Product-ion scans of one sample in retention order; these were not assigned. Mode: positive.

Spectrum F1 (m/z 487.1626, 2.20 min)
Product m/z,Abundance
301.0725,100
209.0777,58
302.0781,13
303.0705,7
226.0234,4
299.1393,3
241.1426,2
210.0795,2

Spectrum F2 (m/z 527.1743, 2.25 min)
Product m/z,Abundance
527.1719,100
337.1065,30
338.1098,17
283.1211,13
329.0789,12
465.1701,12
383.1217,9
317.0753,8
220.0734,8
267.0608,8
425.1279,8
510.2520,7
179.0808,6
281.1463,6
189.0577,6
163.0593,6
301.0539,6
525.2166,6

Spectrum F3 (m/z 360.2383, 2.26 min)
Product m/z,Abundance
163.0758,100
360.2383,56
105.0330,35
146.1171,14
164.0772,12
159.0629,12
217.0581,9
213.1146,8
140.1499,7
209.1181,7
255.1049,7
358.2279,7
179.0650,7
285.1229,7
142.0852,6
316.8720,6
132.0376,6
190.9941,6

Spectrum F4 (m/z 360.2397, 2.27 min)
Product m/z,Abundance
360.2370,100
163.0752,93
159.0647,25
102.0911,24
208.0890,19
105.0341,17
172.1350,14
167.0695,13
123.1134,13
185.0518,13
146.1154,12
206.1839,12
243.7717,11
81.0686,10
240.0633,10
327.1133,10
138.0536,10
181.0475,10

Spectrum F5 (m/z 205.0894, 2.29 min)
Product m/z,Abundance
205.0909,100
183.0771,21
163.0299,7
119.0863,6
148.0553,5
196.0753,5
189.0489,4
99.0240,4
127.1158,4
149.0975,4
175.0848,4
139.0863,4
142.0468,4
181.0428,4
165.0257,3
179.0006,3
185.0347,3
199.0323,3

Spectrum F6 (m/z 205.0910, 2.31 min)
Product m/z,Abundance
205.0891,100
163.0315,15
183.0771,13
123.0253,10
181.0440,9
137.0966,9
149.0932,8
137.1429,8
143.0577,7
131.0549,7
184.0911,7
139.0515,6
161.0569,5
174.0721,5
197.0042,5
93.0661,5
169.0857,5
168.0835,4

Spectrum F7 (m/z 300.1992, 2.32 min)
Product m/z,Abundance
300.2012,100
193.1396,35
202.1092,21
250.1525,18
143.0934,15
216.1206,14
272.1695,11
145.0499,11
123.1150,10
200.1499,10
234.1753,8
159.0607,8
265.1418,7
159.0866,7
85.0644,6
251.1665,6
234.0900,5
84.0817,5

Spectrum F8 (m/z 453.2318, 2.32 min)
Product m/z,Abundance
453.2282,100
435.2244,25
301.1193,10
281.1361,10
436.2242,9
191.0757,7
451.2158,7
195.0694,6
331.1211,6
229.0727,5
315.1655,5
223.1051,4
409.1799,4
241.1428,4
314.1168,4
233.0614,4
307.6854,4
277.0638,4

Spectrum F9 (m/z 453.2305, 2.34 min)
Product m/z,Abundance
453.2343,100
435.2244,35
451.2226,16
301.1078,10
334.0938,7
436.2383,5
119.0858,5
283.0892,5
261.1094,5
149.0610,4
239.1234,4
375.1177,4
299.0599,4
199.0549,4
337.0679,4
356.0886,4
388.1894,4
189.0910,4

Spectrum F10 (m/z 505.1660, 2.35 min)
Product m/z,Abundance
505.1659,100
251.0895,14
293.1421,12
181.0486,12
317.1289,11
137.0614,10
151.0427,9
488.1976,8
503.1753,8
348.1153,8
152.0462,8
365.1320,7
345.1187,7
374.7689,7
484.9457,7
406.1071,7
289.0837,7
132.0830,7

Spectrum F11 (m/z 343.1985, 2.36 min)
Product m/z,Abundance
163.0759,100
343.1993,22
202.1087,21
243.1464,19
105.0322,19
181.0511,16
123.1176,12
163.0451,8
199.0600,7
186.1465,7
266.0868,5
116.0679,5
228.1253,5
145.0471,5
325.1687,5
106.0367,4
164.0831,4
171.0644,4

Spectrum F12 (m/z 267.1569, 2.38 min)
Product m/z,Abundance
249.1141,100
131.0858,95
142.0773,88
181.0377,88
142.0455,85
173.0900,85
160.0677,83
209.1191,81
109.1020,73
256.9444,73
204.1024,66
233.0589,66
116.0704,61
135.0751,59
181.0157,59
148.0868,56
180.0044,56
222.0213,56

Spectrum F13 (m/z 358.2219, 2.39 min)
Product m/z,Abundance
358.2242,100
144.1016,82
163.0765,56
87.0462,25
123.1138,13
105.0337,12
225.1521,11
207.0603,9
200.1412,9
227.1495,8
346.1260,8
306.0849,7
115.0395,7
167.1158,7
95.0475,7
108.0604,7
310.9728,7
331.1553,7

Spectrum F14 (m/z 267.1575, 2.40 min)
Product m/z,Abundance
187.0919,100
193.0964,87
265.1542,78
194.0668,76
232.1432,74
169.1005,70
97.0269,67
117.0331,65
152.0682,63
236.0536,63
167.0060,61
249.1091,61
256.9025,57
125.0615,54
139.9954,54
203.0760,52
98.0935,50
166.0935,50

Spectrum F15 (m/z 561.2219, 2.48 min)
Product m/z,Abundance
387.1334,100
231.0542,37
249.0656,34
388.1368,18
213.0440,17
405.1448,6
389.1402,4
195.0339,4
337.1115,3
232.0545,3
250.0657,2
406.1469,2
233.0585,2
196.0332,2

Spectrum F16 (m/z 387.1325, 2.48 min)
Product m/z,Abundance
249.0653,100
387.1335,99
231.0535,86
213.0436,50
195.0299,25
385.2036,10
193.0371,9
209.1255,8
267.0776,8
232.0575,7
230.8352,7
201.0434,6
299.1439,6
250.0681,6
385.1506,5
385.1711,5
159.0340,5
178.0859,5

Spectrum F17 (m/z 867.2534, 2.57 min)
Product m/z,Abundance
285.0210,100
156.0123,44
287.0218,32
249.1124,25
605.2441,13
286.0187,10
606.2108,8
563.1302,8
181.0487,8
195.1122,7
267.1154,7
475.1434,7
285.1706,6
477.1540,6
205.1443,6
324.9787,6
472.0456,6
124.0223,6

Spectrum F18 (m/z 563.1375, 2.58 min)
Product m/z,Abundance
563.1395,100
337.1067,18
181.0494,11
365.0804,11
249.1080,6
321.1681,5
265.1368,5
220.0316,5
365.1406,4
265.1003,3
561.1845,3
250.1242,3
502.1419,3
279.0759,3
395.0148,3
164.0827,2
447.0932,2
159.8890,2

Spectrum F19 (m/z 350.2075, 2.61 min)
Product m/z,Abundance
350.2094,100
202.1069,72
123.1176,55
250.1562,45
243.1482,44
145.0502,27
143.0928,17
156.1034,15
153.0544,14
184.1331,13
125.0607,13
159.0635,10
244.1444,9
212.0445,8
203.1125,8
251.1550,8
263.1716,8
149.0578,8

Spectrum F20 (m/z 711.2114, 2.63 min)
Product m/z,Abundance
711.2145,100
549.1577,44
365.1287,10
366.1349,6
203.0331,5
181.0472,5
550.1710,4
357.0891,3
393.0482,3
293.0998,3
396.1754,3
192.0482,3
459.0726,2
396.2033,2
433.1727,2
367.2071,2
212.1357,2
369.2181,2

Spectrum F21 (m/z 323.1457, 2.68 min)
Product m/z,Abundance
323.1449,100
305.1289,15
126.0912,14
321.1172,11
202.1095,8
149.0596,7
292.1006,7
85.0298,6
145.0516,6
81.0698,6
149.0173,6
258.0779,6
256.0264,6
200.0926,6
289.1078,6
157.0880,5
191.1048,5
83.0835,5

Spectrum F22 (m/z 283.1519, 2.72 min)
Product m/z,Abundance
181.0487,100
283.1503,72
123.0421,27
237.0264,23
219.0185,20
279.0634,18
110.9747,18
270.0555,17
119.0827,15
147.0011,14
165.0893,14
225.1075,14
153.0545,13
125.0530,11
166.0922,11
161.0568,10
183.1023,10
123.0046,10

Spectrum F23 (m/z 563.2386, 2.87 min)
Product m/z,Abundance
319.1066,100
563.2388,92
263.0780,48
337.1007,45
245.0665,32
301.0941,26
320.1118,22
319.0687,19
321.1315,17
365.1333,17
267.1487,14
305.1319,12
167.0717,12
286.1288,12
227.0529,11
215.1377,10
247.0962,10
285.1319,10

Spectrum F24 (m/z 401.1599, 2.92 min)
Product m/z,Abundance
167.0686,100
217.0850,91
401.1617,89
383.1507,63
330.1100,57
271.0951,34
315.0838,31
331.1147,28
247.0999,28
163.0739,24
351.1179,23
307.1051,22
319.0930,19
202.0618,18
371.1596,17
234.0972,16
263.0679,15
219.0818,15

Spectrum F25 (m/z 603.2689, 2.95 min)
Product m/z,Abundance
415.1638,100
263.0801,38
245.0699,35
416.1677,20
227.0589,16
433.1724,5
209.0474,4
246.0738,4
264.0838,4
417.1675,3
281.0905,3
181.0496,3

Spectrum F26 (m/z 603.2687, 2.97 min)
Product m/z,Abundance
415.1638,100
263.0800,41
245.0701,33
416.1671,23
227.0579,15
433.1719,6
209.0484,5
264.0846,5
417.1693,5
246.0712,3
181.0500,3

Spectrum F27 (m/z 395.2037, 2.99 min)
Product m/z,Abundance
395.2079,100
183.1069,14
393.1895,11
393.1616,9
167.0734,8
245.0670,6
185.0487,5
213.0705,5
377.1524,5
173.1409,5
265.1310,5
360.2146,5
119.0427,5
222.1137,5
183.0516,5
339.1967,5
193.0594,5
205.0832,5

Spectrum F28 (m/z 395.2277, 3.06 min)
Product m/z,Abundance
89.0593,100
177.1100,64
166.0925,55
133.0844,45
144.0815,31
393.1904,31
384.7263,24
149.0619,23
188.1024,21
210.1103,21
155.0990,21
254.1408,17
133.0031,14
163.0726,14
181.0503,14
174.1036,13
384.2498,12
309.1859,11

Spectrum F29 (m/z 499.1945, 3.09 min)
Product m/z,Abundance
499.1977,100
497.2556,8
268.0941,8
497.1954,8
353.1124,7
260.0889,5
496.6862,5
307.1588,4
406.1781,4
385.2108,3
149.0558,3
438.2243,3
125.0963,3
128.1070,3
178.0698,3
427.2200,3
460.3077,3
123.0413,3

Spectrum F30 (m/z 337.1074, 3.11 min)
Product m/z,Abundance
337.1057,100
230.0724,18
197.0161,4
335.1875,4
285.0688,4
164.0719,3
335.2248,2
136.0735,2
321.1607,1
249.0405,1
179.0012,1
199.1188,1
263.1234,1
105.0309,1
335.1493,1
230.0417,1
160.9912,1
267.0631,1

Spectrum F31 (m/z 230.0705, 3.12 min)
Product m/z,Abundance
230.0710,100
105.0330,67
215.0217,34
197.0139,29
149.0600,20
179.0019,19
150.0629,15
106.0376,12
207.0538,11
225.0651,9
160.9910,9
181.0407,6
77.0383,5
163.0295,5
145.0165,3
212.1003,3
117.0018,3
180.0060,3

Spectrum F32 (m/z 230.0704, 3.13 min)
Product m/z,Abundance
230.0705,100
105.0334,57
215.0233,23
197.0132,19
149.0587,18
150.0641,16
179.0018,11
225.0642,8
106.0360,7
163.0272,5
207.0539,5
160.9923,5
181.0380,4
145.0167,3
212.0982,3
216.0274,3
77.0387,1
180.0035,1

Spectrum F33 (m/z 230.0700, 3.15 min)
Product m/z,Abundance
230.0698,100
105.0327,53
215.0223,27
197.0114,23
149.0613,18
150.0626,16
179.0015,11
106.0370,9
163.0279,9
225.0647,5
181.0370,4
160.9916,4
198.0125,4
212.0951,3
116.9980,3
207.0538,2
107.0730,2
165.0508,2

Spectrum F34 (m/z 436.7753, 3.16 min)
Product m/z,Abundance
89.0594,100
133.0874,59
210.1147,30
155.0997,29
233.0776,26
177.1134,25
221.1404,25
435.2261,23
188.0991,22
428.2486,19
305.1270,16
267.0927,15
144.0753,15
435.1269,15
215.0168,13
388.1646,12
434.2152,12
181.0445,11

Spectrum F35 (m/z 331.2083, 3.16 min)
Product m/z,Abundance
331.2088,100
149.0592,94
329.1936,12
150.0641,8
105.0322,8
119.0471,5
294.1792,4
125.0622,4
313.1818,4
107.0846,3
230.0682,3
295.1957,3
329.2294,3
183.1049,3
278.8057,3
169.0894,2
99.0797,2
207.1037,2

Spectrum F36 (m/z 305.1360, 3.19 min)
Product m/z,Abundance
305.1376,100
227.1354,15
204.0597,11
285.1189,11
303.1198,11
211.0906,10
149.0578,10
153.0783,8
181.0442,8
154.1364,8
162.9305,7
219.0113,7
225.0818,7
236.0659,7
153.0941,7
171.1048,7
208.0905,7
79.0524,7

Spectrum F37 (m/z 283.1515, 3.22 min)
Product m/z,Abundance
283.1507,100
223.1323,18
101.0603,12
149.0540,11
265.2500,9
193.1693,8
203.1387,8
266.1707,8
181.0580,8
163.1109,7
105.0314,7
183.0302,7
167.1015,7
281.1269,7
275.1978,7
138.0953,6
216.0239,6
246.0760,6

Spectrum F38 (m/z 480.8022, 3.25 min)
Product m/z,Abundance
133.0849,100
89.0593,52
177.1112,51
221.1383,35
479.2558,28
166.0909,27
188.1070,27
243.1545,26
155.1004,23
80.0559,19
199.1258,16
350.1338,15
124.0823,15
378.0962,14
479.1923,14
290.1060,13
131.0694,12
249.1471,12

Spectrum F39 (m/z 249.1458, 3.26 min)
Product m/z,Abundance
249.1456,100
207.1015,3
227.1196,3
202.0859,2
111.0808,2
216.0376,2
244.0848,2
178.1252,2
220.0861,2
138.9796,2
231.0411,2
208.9337,2
213.0458,2
201.0217,2
222.1028,2
95.9557,2
215.0153,2
167.0396,2

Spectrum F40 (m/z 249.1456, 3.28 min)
Product m/z,Abundance
249.1458,100
229.0907,19
165.1147,15
226.0682,15
231.1280,14
125.0089,14
195.0660,13
150.1283,13
105.0294,13
224.0659,12
215.0230,11
150.0669,11
155.0524,11
209.0905,11
177.1331,10
176.0779,9
206.0796,9
245.1074,9

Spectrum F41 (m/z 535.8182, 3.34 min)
Product m/z,Abundance
210.1165,100
527.8130,87
133.0860,67
89.0586,62
527.3093,51
254.1409,47
181.0567,41
534.2907,40
517.3125,35
309.1260,34
535.8240,34
337.1194,33
453.7367,31
533.3520,28
534.1901,27
249.1465,26
533.2367,26
221.1432,25

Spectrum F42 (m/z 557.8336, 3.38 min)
Product m/z,Abundance
133.0847,100
89.0594,85
277.0959,85
337.1013,33
259.0865,31
211.0724,30
233.0751,29
555.3428,28
549.8284,27
365.1382,26
555.8607,26
144.0786,25
331.1661,25
556.3033,24
105.0386,24
241.0802,24
393.0600,24
509.2036,23

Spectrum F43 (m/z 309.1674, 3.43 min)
Product m/z,Abundance
309.1665,100
293.2097,17
291.1912,16
293.1952,13
265.1850,12
305.1596,10
187.1272,10
229.0730,10
283.0386,10
307.1512,9
263.0847,9
307.1944,9
207.0841,9
155.0836,9
275.2001,9
251.1183,7
223.1638,7
224.1454,7

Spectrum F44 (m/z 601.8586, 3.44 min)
Product m/z,Abundance
601.8609,100
89.0608,75
593.8552,74
365.1370,64
133.0878,56
594.3568,49
591.3718,49
165.0868,44
232.1281,43
593.3368,40
265.1658,38
366.1310,36
599.3644,34
598.3294,29
598.3775,28
599.8762,28
181.0635,27
221.1411,27

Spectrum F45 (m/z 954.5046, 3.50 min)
Product m/z,Abundance
954.5057,100
910.5293,20
892.4943,17
396.3227,17
595.3480,16
344.1951,13
253.1933,13
911.5129,12
470.2467,12
613.6108,12
131.0491,12
579.1381,11
275.0361,10
605.2838,10
704.2970,10
129.0560,10
494.0897,10
409.2015,9

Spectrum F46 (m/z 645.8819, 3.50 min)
Product m/z,Abundance
337.1026,100
335.1826,30
149.0611,29
133.0859,28
645.8824,24
181.0469,19
89.0626,16
188.1089,15
637.3985,14
333.1639,13
331.1496,11
637.8711,11
191.0787,10
315.1209,10
433.7564,9
307.2221,9
344.1063,9
320.1942,9

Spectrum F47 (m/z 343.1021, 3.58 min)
Product m/z,Abundance
163.0752,100
105.0332,20
181.0532,14
325.2002,7
267.1584,5
125.0951,4
251.0873,4
165.0806,4
193.0869,4
341.1480,4
309.1727,3
245.0262,3
164.0716,3
106.0374,3
182.1306,3
199.0625,3
282.0817,3
257.0531,3

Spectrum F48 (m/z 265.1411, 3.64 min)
Product m/z,Abundance
265.1424,100
249.1494,11
263.0925,10
263.2467,10
133.0312,10
250.2275,10
257.0683,10
252.1347,9
96.0437,8
103.9712,8
141.0919,8
165.1212,8
212.0888,8
140.9998,7
149.0970,7
155.0571,7
172.9912,7
241.0342,7

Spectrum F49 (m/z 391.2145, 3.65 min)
Product m/z,Abundance
389.2512,100
389.1941,44
354.2050,43
187.1132,42
175.0790,31
372.2670,30
205.0271,28
193.1204,26
321.2004,26
183.0745,23
155.0939,21
389.1568,21
357.1827,20
356.0346,20
345.0825,19
159.0847,18
113.0938,17
247.0855,17

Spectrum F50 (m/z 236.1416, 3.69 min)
Product m/z,Abundance
236.1411,100
142.1217,98
136.0517,56
217.1177,16
220.1000,14
197.0578,13
107.0825,11
163.0730,11
105.0334,10
172.1170,10
157.0340,9
152.1007,8
177.0033,8
143.1243,8
193.1579,8
222.2505,8
193.1029,8
195.0715,7

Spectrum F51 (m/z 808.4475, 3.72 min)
Product m/z,Abundance
808.4435,100
467.1938,7
389.1722,7
97.0681,6
805.2773,6
145.1029,6
805.4053,5
501.1614,5
253.1905,5
409.2605,5
675.2981,5
189.0750,5
233.0607,5
124.1242,4
285.0731,4
662.8604,4
629.3135,4
127.1166,4

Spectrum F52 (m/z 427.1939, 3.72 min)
Product m/z,Abundance
425.2161,100
427.1961,81
147.0483,12
149.1377,12
391.1247,12
425.2859,12
177.0018,11
289.1390,11
205.1531,10
334.0669,10
232.0464,10
225.8707,9
161.0273,9
305.0410,9
105.0313,9
167.0911,9
195.1048,9
300.0972,9

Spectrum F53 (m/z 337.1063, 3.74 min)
Product m/z,Abundance
337.1057,100
335.1838,12
167.0727,2
321.1306,1
319.1639,1
283.1223,1
333.0925,1
150.0976,1
335.0728,1
199.1164,1
218.1226,1
233.0784,1
165.9208,1
227.0960,1
285.0629,1
326.1450,1
254.1492,1
261.1111,1

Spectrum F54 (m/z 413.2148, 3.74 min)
Product m/z,Abundance
413.2167,100
411.1623,35
411.2012,16
149.0603,11
273.0940,10
217.1454,10
352.1449,8
294.1900,7
349.2497,6
102.0698,6
133.0974,6
143.1046,6
149.0981,6
167.1353,6
316.1288,6
351.1472,6
159.1115,5
291.1181,5

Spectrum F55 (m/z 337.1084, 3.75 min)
Product m/z,Abundance
337.1057,100
335.1863,10
291.1121,1
105.0335,1
175.1095,1
335.1261,1
176.0746,1
227.1159,1
257.0817,1
195.1084,1
100.0585,1
186.0949,1
247.1383,1
250.0555,1
334.3441,1
119.0821,1
121.0334,1
253.1411,1

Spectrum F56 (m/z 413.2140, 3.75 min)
Product m/z,Abundance
413.2188,100
411.1608,83
149.0987,19
209.1252,19
275.1235,18
149.0590,16
411.2659,15
358.2094,14
97.0567,14
355.1253,14
223.1245,13
127.0807,12
155.1014,12
286.9273,12
397.3116,12
182.1311,12
276.1581,12
313.1167,12

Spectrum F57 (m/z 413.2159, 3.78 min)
Product m/z,Abundance
413.2179,100
411.1765,10
125.0955,9
375.2122,8
377.2295,7
267.0917,6
149.0584,6
396.3257,6
105.0367,6
131.0858,5
155.0854,5
190.1242,5
316.1324,5
187.1450,4
284.1171,4
157.1051,4
381.2463,4
221.1565,4

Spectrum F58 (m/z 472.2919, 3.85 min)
Product m/z,Abundance
261.1082,100
472.2946,32
233.0792,23
216.1245,16
262.1109,12
258.1700,11
159.0656,11
397.1939,8
470.2328,7
470.2885,6
145.0999,5
309.1465,5
364.7098,5
452.3135,5
364.1819,5
453.1657,4
269.1022,4
261.0587,4

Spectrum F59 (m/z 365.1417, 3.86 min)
Product m/z,Abundance
365.1364,100
363.1837,6
363.2184,5
293.1389,2
305.1570,2
164.9797,2
151.0954,2
194.1480,2
211.1526,2
241.0894,2
163.0750,2
291.1147,2
147.0811,2
258.0963,2
298.1940,2
160.1100,2
124.0744,2
171.0810,2

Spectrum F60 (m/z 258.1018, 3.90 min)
Product m/z,Abundance
258.1019,100
163.0758,39
215.0220,28
164.0790,25
105.0323,25
197.0135,17
179.0017,11
165.0808,6
160.9958,4
112.9934,4
198.0132,3
196.0818,3
193.0187,3
106.0383,3
229.0807,3
216.0683,2
254.0223,2
211.0337,2

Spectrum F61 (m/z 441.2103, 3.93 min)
Product m/z,Abundance
441.2118,100
425.3127,11
439.2301,10
233.0737,9
117.0912,9
387.2536,7
296.1058,7
123.0443,6
233.1735,6
426.3116,6
151.1056,5
277.1045,5
433.9395,5
137.0596,5
171.1006,5
363.8591,5
227.0652,5
365.2529,5

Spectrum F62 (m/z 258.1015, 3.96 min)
Product m/z,Abundance
258.1013,100
215.0220,56
197.0133,44
197.0830,27
164.0791,23
105.0334,23
160.9926,21
179.0004,21
163.0749,19
206.0871,14
209.0695,12
240.1320,10
165.0845,6
191.0586,6
106.0375,5
117.0921,5
118.0970,5
216.0275,4

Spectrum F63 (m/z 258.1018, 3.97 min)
Product m/z,Abundance
258.1012,100
215.0226,42
197.0108,29
163.0751,28
206.0914,28
164.0778,26
197.0830,26
179.0016,25
105.0320,19
240.1293,8
160.9947,8
117.0893,8
106.0388,6
165.0799,5
239.1266,5
209.0554,4
233.0308,4
216.0263,4

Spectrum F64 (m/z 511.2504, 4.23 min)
Product m/z,Abundance
511.2500,100
509.3130,12
323.1473,12
163.0792,10
495.2441,8
509.2605,8
227.1294,7
291.1066,7
437.0921,7
509.1804,7
261.1186,7
233.1997,6
493.2760,6
163.1341,6
306.3628,6
474.3302,6
124.1200,5
189.0532,5

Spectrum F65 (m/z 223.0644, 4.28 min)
Product m/z,Abundance
223.0632,100
215.0292,38
207.0397,27
221.0952,25
194.1059,22
191.0009,20
162.9708,17
151.0235,16
178.9608,15
185.9730,15
214.0972,15
135.0457,14
163.0693,14
199.0643,14
209.0229,14
133.0112,13
97.0637,13
147.1162,13

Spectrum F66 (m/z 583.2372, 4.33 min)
Product m/z,Abundance
583.2390,100
581.3680,34
523.2235,29
337.1021,23
580.3513,13
365.1431,13
403.1765,12
143.0841,10
128.0595,9
141.0915,8
338.1176,8
147.1247,8
201.1354,8
553.8664,8
269.1462,7
503.8455,7
341.1349,7
164.0829,7

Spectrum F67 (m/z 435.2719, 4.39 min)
Product m/z,Abundance
435.2705,100
433.2314,20
246.0503,5
177.0928,5
336.9220,5
193.7761,4
296.7484,4
151.0902,4
233.0812,4
309.7490,4
399.2521,4
209.1314,4
245.9286,4
305.1687,4
192.8447,4
243.1595,4
317.1411,4
376.1841,4

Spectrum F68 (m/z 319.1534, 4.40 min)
Product m/z,Abundance
319.1505,100
197.1123,7
317.1791,6
306.1344,6
151.0732,6
281.1575,5
150.0611,5
293.1834,5
131.0041,5
235.0784,5
214.0671,4
147.0626,4
283.2063,4
301.1737,4
167.1013,4
175.1446,4
276.1379,4
289.1195,4

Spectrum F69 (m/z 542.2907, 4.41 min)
Product m/z,Abundance
162.1128,100
542.2892,27
483.2199,10
337.1017,6
339.1785,6
163.1150,6
540.2931,4
522.3140,4
119.0822,3
286.1725,3
264.9221,3
149.0603,3
206.0300,3
141.0937,3
194.1272,3
490.1652,2
305.1623,2
372.1785,2

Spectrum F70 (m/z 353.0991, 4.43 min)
Product m/z,Abundance
353.1010,100
351.2122,33
195.1014,6
317.2164,5
159.1156,5
299.2112,5
287.1469,4
193.0842,4
335.1899,4
205.1234,4
261.2277,4
267.1461,4
113.0640,4
265.0674,4
123.0377,4
127.0371,4
193.1406,4
351.1743,4

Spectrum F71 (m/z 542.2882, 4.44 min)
Product m/z,Abundance
162.1114,100
542.2864,45
337.1038,29
283.0199,11
484.2254,10
381.1844,9
507.4942,8
211.1417,8
333.1709,8
506.3635,8
498.4905,8
539.3093,8
227.0504,7
444.7653,7
501.2135,7
171.1181,6
207.1367,6
261.1106,6

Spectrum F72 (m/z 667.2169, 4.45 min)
Product m/z,Abundance
353.0992,100
337.1056,59
354.1035,18
338.1116,6
355.1064,3
339.1065,3
337.1930,3

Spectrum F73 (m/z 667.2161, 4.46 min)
Product m/z,Abundance
353.1006,100
337.1039,44
354.1033,25
338.1093,11
355.1026,3
665.4080,3
353.2202,3
335.2154,2
541.2343,2
151.1146,2
349.1937,2

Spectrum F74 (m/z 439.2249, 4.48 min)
Product m/z,Abundance
439.2298,100
437.2501,21
437.3081,15
436.2764,10
267.2028,10
151.1094,10
267.1237,8
437.1470,7
221.1616,7
169.1218,7
309.1651,7
437.1803,7
105.0369,6
177.0944,6
383.2717,6
283.1639,6
212.0511,5
213.1311,5

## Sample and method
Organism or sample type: Homo sapiens
MS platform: maXis
Sample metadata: material: feces
Data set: Danone fermentation study
MassIVE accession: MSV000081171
